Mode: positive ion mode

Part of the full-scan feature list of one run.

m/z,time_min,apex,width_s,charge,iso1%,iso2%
102.015,3.04,8.5e0,3,-,-,-
111.985,3.04,1.1e1,8,-,-,-
501.124,3.05,3.9e1,3,-,-,-
156.971,3.05,1.0e1,3,-,-,-
101.043,3.05,3.0e0,4,-,-,-
503.131,3.05,3.0e0,4,-,-,-
112.016,3.08,7.1e0,4,-,-,-
100.509,3.09,6.1e0,5,-,-,-
171.993,3.09,8.1e0,5,-,-,-
157.086,3.10,6.1e0,5,-,-,-
166.090,3.10,4.7e0,3,-,-,-
141.961,3.11,3.6e1,7,-,-,-
114.974,3.11,1.1e1,4,-,-,-
110.021,3.11,8.1e0,10,-,-,-
202.958,3.11,6.7e0,5,-,-,-
128.958,3.13,3.2e1,5,-,-,-
182.991,3.13,5.1e0,6,-,-,-
102.013,3.14,8.1e0,5,-,-,-
130.013,3.15,7.1e0,7,-,-,-
156.964,3.15,7.1e0,4,-,-,-
102.089,3.15,4.1e0,3,-,-,-
138.974,3.15,2.0e0,4,-,-,-
117.954,3.18,5.0e0,3,-,-,-
116.977,3.18,4.1e0,5,-,-,-
190.086,3.20,9.1e0,4,-,-,-
130.968,3.22,3.8e1,6,-,-,-
267.140,3.23,1.5e1,3,-,-,-
158.007,3.23,1.2e1,5,-,-,-
141.962,3.24,3.3e1,12,-,-,-
166.088,3.24,1.1e1,5,-,-,-
128.954,3.26,3.5e1,6,-,-,-
145.937,3.26,1.3e1,6,-,-,-
120.080,3.26,3.0e0,5,-,-,-
587.229,3.26,2.0e0,4,-,-,-
202.958,3.26,3.0e0,3,-,-,-
115.969,3.27,1.1e1,12,-,-,-
182.991,3.27,1.0e1,5,-,-,-
159.970,3.28,1.1e1,2,-,-,-
128.956,3.30,3.3e1,6,-,-,-
420.149,3.30,3.0e0,4,-,-,-
171.994,3.31,6.1e0,5,-,-,-
102.011,3.31,5.1e0,4,-,-,-
112.976,3.31,4.1e0,3,-,-,-
143.962,3.31,8.1e0,7,-,-,-
102.094,3.31,6.1e0,7,-,-,-
487.243,3.31,2.0e0,6,-,-,-
283.174,3.32,1.1e1,3,-,-,-
126.963,3.32,6.2e0,2,-,-,-
110.024,3.33,9.0e0,3,-,-,-
261.150,3.34,2.6e1,2,-,-,-
139.033,3.34,4.1e0,4,-,-,-
111.020,3.37,2.1e1,8,-,-,-
145.088,3.37,1.9e1,2,-,-,-
112.964,3.37,1.5e1,6,-,-,-
581.141,3.37,8.1e0,4,-,-,-
100.513,3.38,8.1e0,6,-,-,-
743.211,3.38,6.1e0,4,-,-,-
417.226,3.38,4.1e0,6,-,-,-
114.977,3.39,1.6e1,4,-,-,-
128.953,3.40,3.4e1,6,-,-,-
599.179,3.40,1.2e1,3,-,-,-
130.007,3.41,5.4e0,3,-,-,-
155.972,3.41,3.0e0,4,-,-,-
145.939,3.42,1.0e1,4,-,-,-
158.003,3.42,2.1e1,4,-,-,-
475.264,3.42,2.0e0,6,-,-,-
186.962,3.43,2.9e1,4,-,-,-
321.169,3.45,4.1e0,4,-,-,-
156.961,3.47,5.1e0,5,-,-,-
141.965,3.48,3.4e1,6,-,-,-
112.961,3.48,1.1e1,5,-,-,-
139.979,3.48,6.1e0,2,-,-,-
102.111,3.48,3.0e0,4,-,-,-
145.925,3.50,1.2e1,2,-,-,-
259.119,3.50,6.9e0,4,-,-,-
143.047,3.50,4.1e0,5,-,-,-
126.956,3.50,4.1e0,5,-,-,-
114.971,3.53,1.1e1,6,-,-,-
154.989,3.53,9.1e0,9,-,-,-
102.095,3.53,9.1e0,6,-,-,-
127.076,3.55,1.8e1,3,-,-,-
112.522,3.55,5.1e0,4,-,-,-
156.969,3.56,7.1e0,5,-,-,-
263.122,3.56,4.1e0,3,-,-,-
560.337,3.56,2.0e0,3,-,-,-
145.931,3.57,1.1e1,5,-,-,-
313.905,3.57,4.1e0,6,-,-,-
339.542,3.59,5.1e0,4,-,-,-
241.876,3.59,2.0e0,3,-,-,-
681.078,3.59,1.7e1,3,-,-,-
609.110,3.59,1.4e1,3,-,-,-
100.507,3.59,7.1e0,2,-,-,-
444.238,3.59,2.0e0,3,-,-,-
597.151,3.60,2.1e1,3,-,-,-
339.052,3.60,7.1e0,3,-,-,-
440.166,3.60,2.0e0,5,-,-,-
579.133,3.61,3.8e1,3,-,-,-
607.605,3.61,2.5e1,3,-,-,-
113.028,3.61,2.0e0,6,-,-,-
143.957,3.62,6.1e0,6,-,-,-
139.992,3.63,7.1e0,6,-,-,-
617.292,3.63,2.0e0,4,-,-,-
102.014,3.64,9.1e0,7,-,-,-
186.962,3.64,2.1e1,4,-,-,-
110.016,3.64,6.1e0,7,-,-,-
128.954,3.65,3.6e1,5,-,-,-
111.517,3.65,3.0e0,3,-,-,-
499.096,3.66,2.0e0,5,-,-,-
186.956,3.67,2.0e1,4,-,-,-
112.018,3.67,1.1e1,11,-,-,-
520.021,3.67,7.1e0,3,-,-,-
401.159,3.70,2.3e1,4,-,-,-
145.935,3.70,1.1e1,4,-,-,-
117.961,3.70,4.1e0,4,-,-,-
159.970,3.70,9.1e0,5,-,-,-
128.028,3.70,2.8e0,4,-,-,-
432.220,3.71,3.0e0,4,-,-,-
159.962,3.73,7.1e0,3,-,-,-
130.005,3.73,6.1e0,4,-,-,-
202.961,3.73,6.1e0,3,-,-,-
586.300,3.73,3.0e0,3,-,-,-
667.865,3.74,6.1e0,3,-,-,-
117.946,3.76,6.6e0,5,-,-,-
258.873,3.76,3.0e0,4,-,-,-
453.443,3.76,2.0e0,3,-,-,-
117.940,3.78,7.2e0,5,-,-,-
681.078,3.80,2.1e1,5,-,-,-
111.987,3.80,1.3e1,6,-,-,-
177.059,3.80,1.0e1,5,-,-,-
434.112,3.80,4.1e0,3,-,-,-
1215.217,3.81,1.3e1,5,-,-,-
145.933,3.81,8.1e0,3,-,-,-
143.955,3.82,7.1e0,3,-,-,-
186.961,3.83,3.0e1,7,-,-,-
158.006,3.84,1.9e1,8,-,-,-
596.169,3.85,9.1e0,3,-,-,-
318.045,3.86,1.8e1,4,-,-,-
100.508,3.86,5.1e0,5,-,-,-
114.976,3.87,1.1e1,5,-,-,-
112.015,3.87,9.1e0,3,-,-,-
130.009,3.89,6.4e0,3,-,-,-
102.090,3.89,6.1e0,4,-,-,-
612.409,3.91,2.5e1,4,-,-,-
630.137,3.91,9.1e0,4,-,-,-
667.085,3.92,3.7e1,3,-,-,-
681.147,3.92,8.1e0,4,-,-,-
447.099,3.93,2.2e1,2,-,-,-
627.161,3.94,3.4e1,3,-,-,-
1001.139,3.95,1.5e1,3,-,-,-
422.158,3.97,2.4e1,4,-,-,-
100.511,3.97,7.1e0,5,-,-,-
111.024,3.98,2.1e1,6,-,-,-
111.984,3.98,1.3e1,10,-,-,-
115.965,3.99,1.1e1,5,-,-,-
102.092,3.99,5.1e0,4,-,-,-
435.979,4.00,3.8e1,6,-,-,-
130.009,4.00,7.1e0,6,-,-,-
433.008,4.01,6.7e0,3,-,-,-
353.053,4.02,3.2e1,3,-,-,-
632.631,4.02,1.1e1,3,-,-,-
110.021,4.02,1.3e1,7,-,-,-
954.128,4.03,8.1e0,2,-,-,-
182.966,4.03,7.1e0,3,-,-,-
171.998,4.04,1.0e1,3,-,-,-
128.954,4.05,3.6e1,22,-,-,-
451.130,4.05,3.2e1,3,-,-,-
548.154,4.07,1.6e1,3,-,-,-
112.955,4.07,9.1e0,4,-,-,-
143.965,4.07,8.1e0,6,-,-,-
1069.146,4.08,1.8e1,2,-,-,-
182.973,4.08,5.1e0,5,-,-,-
145.933,4.09,9.1e0,4,-,-,-
149.958,4.09,5.1e0,8,-,-,-
481.107,4.13,1.4e1,4,-,-,-
115.963,4.14,1.1e1,4,-,-,-
610.265,4.15,1.3e1,4,-,-,-
571.268,4.15,7.1e0,3,-,-,-
619.072,4.16,3.3e1,3,-,-,-
186.961,4.16,2.2e1,10,-,-,-
581.163,4.18,6.1e0,4,-,-,-
102.020,4.18,6.1e0,7,-,-,-
141.962,4.19,3.1e1,4,-,-,-
158.008,4.20,1.6e1,4,-,-,-
612.178,4.20,1.0e1,5,-,-,-
139.994,4.21,6.1e0,6,-,-,-
112.018,4.22,1.6e1,6,-,-,-
145.929,4.23,9.4e0,4,-,-,-
451.247,4.23,3.0e0,4,-,-,-
110.020,4.24,1.3e1,4,-,-,-
169.050,4.26,8.1e0,3,-,-,-
1838.446,4.27,2.1e1,3,-,-,-
155.009,4.27,5.1e0,5,-,-,-
449.115,4.28,3.4e1,5,-,-,-
633.133,4.28,2.7e1,4,-,-,-
618.155,4.28,1.6e1,4,-,-,-
945.146,4.28,1.2e1,3,-,-,-
1189.344,4.29,3.1e1,3,-,-,-
1246.275,4.29,1.9e1,4,-,-,-
1212.331,4.29,1.6e1,4,-,-,-
102.010,4.31,5.1e0,5,-,-,-
